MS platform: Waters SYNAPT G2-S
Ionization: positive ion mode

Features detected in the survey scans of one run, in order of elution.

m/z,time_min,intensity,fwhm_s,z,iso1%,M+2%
553.018,8.52,6.3e2,3,-,-,-
326.192,8.53,9.8e2,7,-,-,-
360.138,8.53,5.6e2,3,-,-,-
490.225,8.54,6.3e2,9,-,-,-
228.165,8.55,7.8e2,3,-,-,-
337.191,8.56,6.9e2,1,-,-,-
1192.007,8.56,6.4e2,7,-,-,-
315.203,8.56,5.6e2,3,-,-,-
514.255,8.56,9.1e2,19,-,-,-
447.019,8.57,6.0e2,8,-,-,-
362.136,8.58,7.9e2,8,-,-,-
343.196,8.59,6.0e2,5,-,-,-
433.204,8.60,8.5e2,8,-,-,-
714.015,8.63,1.1e3,4,-,-,-
448.238,8.63,6.6e2,4,-,-,-
216.053,8.63,1.1e3,16,-,-,-
292.118,8.63,9.6e2,25,-,-,-
603.021,8.63,8.8e2,23,-,-,-
341.127,8.63,6.0e2,9,-,-,-
263.055,8.63,5.8e2,2,-,-,-
422.210,8.64,1.1e3,5,-,-,-
311.167,8.64,6.0e2,6,-,-,-
449.217,8.64,8.9e2,8,-,-,-
310.186,8.64,6.3e2,10,-,-,-
266.120,8.64,5.7e2,14,-,-,-
558.280,8.66,8.2e2,4,-,-,-
214.039,8.66,6.2e2,8,-,-,-
490.223,8.66,5.8e2,4,-,-,-
658.021,8.72,1.0e3,2,-,-,-
503.240,8.72,9.3e2,6,-,-,-
445.220,8.72,6.0e2,7,-,-,-
521.159,8.73,5.9e2,5,-,-,-
205.650,8.74,7.3e2,2,-,-,-
604.019,8.74,7.2e2,3,-,-,-
450.015,8.76,1.1e3,4,-,-,-
215.091,8.77,5.7e2,4,-,-,-
556.011,8.78,5.9e2,9,-,-,-
268.660,8.78,8.6e2,3,2,39,-
445.020,8.78,7.3e2,4,-,-,-
148.002,8.78,6.7e2,4,-,-,-
422.207,8.78,1.3e3,13,-,-,-
606.015,8.78,1.2e3,2,-,-,-
284.176,8.78,6.2e2,2,-,-,-
664.009,8.79,5.9e2,3,-,-,-
324.182,8.80,7.6e2,3,-,-,-
362.156,8.80,6.5e2,3,-,-,-
360.196,8.80,6.1e2,7,-,-,-
347.139,8.80,9.5e2,3,1,26,-
433.205,8.82,9.5e2,7,-,-,-
548.258,8.82,8.2e2,2,-,-,-
301.656,8.82,8.0e2,5,-,-,-
504.252,8.82,6.4e2,4,1,42,-
504.244,8.82,6.1e2,4,1,44,-
176.115,8.83,6.1e2,9,-,-,-
311.170,8.83,5.9e2,2,-,-,-
432.170,8.83,1.3e3,4,-,-,-
498.020,8.83,6.0e2,9,-,-,-
559.284,8.84,5.6e2,3,-,-,-
571.277,8.84,5.8e2,2,-,-,-
221.160,8.84,5.6e2,3,-,-,-
239.124,8.85,7.0e2,8,-,-,-
310.186,8.86,6.8e2,4,-,-,-
283.089,8.86,6.3e2,4,-,-,-
308.683,8.86,8.1e2,5,1,23,-
193.119,8.86,5.9e2,5,-,-,-
366.182,8.88,5.6e2,9,-,-,-
342.695,8.92,5.6e2,5,-,-,-
449.223,8.93,1.1e3,11,-,-,-
554.015,8.94,1.2e3,3,-,-,-
301.655,8.95,9.3e2,3,-,-,-
362.154,8.95,6.7e2,2,-,-,-
341.128,8.95,6.0e2,9,-,-,-
660.016,8.95,9.9e2,5,-,-,-
490.227,8.95,9.4e2,8,-,-,-
507.237,8.95,5.7e2,7,-,-,-
404.146,8.95,5.6e2,2,-,-,-
279.152,8.96,6.4e2,9,-,-,-
245.626,8.96,5.6e2,4,-,-,-
716.008,8.97,7.8e2,7,-,-,-
445.221,8.97,6.1e2,4,-,-,-
422.201,8.97,7.7e2,1,-,-,-
359.699,8.97,7.2e2,2,-,-,-
461.196,8.97,6.5e2,3,-,-,-
315.205,8.97,6.3e2,3,-,-,-
709.014,8.97,5.9e2,3,-,-,-
1193.998,8.97,7.2e2,3,-,-,-
447.018,8.97,6.3e2,5,-,-,-
311.166,8.97,6.1e2,2,-,-,-
214.037,8.98,8.6e2,20,-,-,-
576.288,8.98,1.1e3,17,-,-,-
360.195,8.98,7.6e2,3,-,-,-
662.010,8.99,9.6e2,6,-,-,-
402.706,8.99,7.6e2,1,-,-,-
514.265,8.99,6.3e2,1,-,-,-
275.160,8.99,5.9e2,6,-,-,-
495.026,8.99,1.4e3,12,-,-,-
548.259,8.99,5.9e2,6,-,-,-
362.138,8.99,8.5e2,3,-,-,-
409.250,8.99,6.6e2,6,-,-,-
309.188,9.00,7.4e2,2,-,-,-
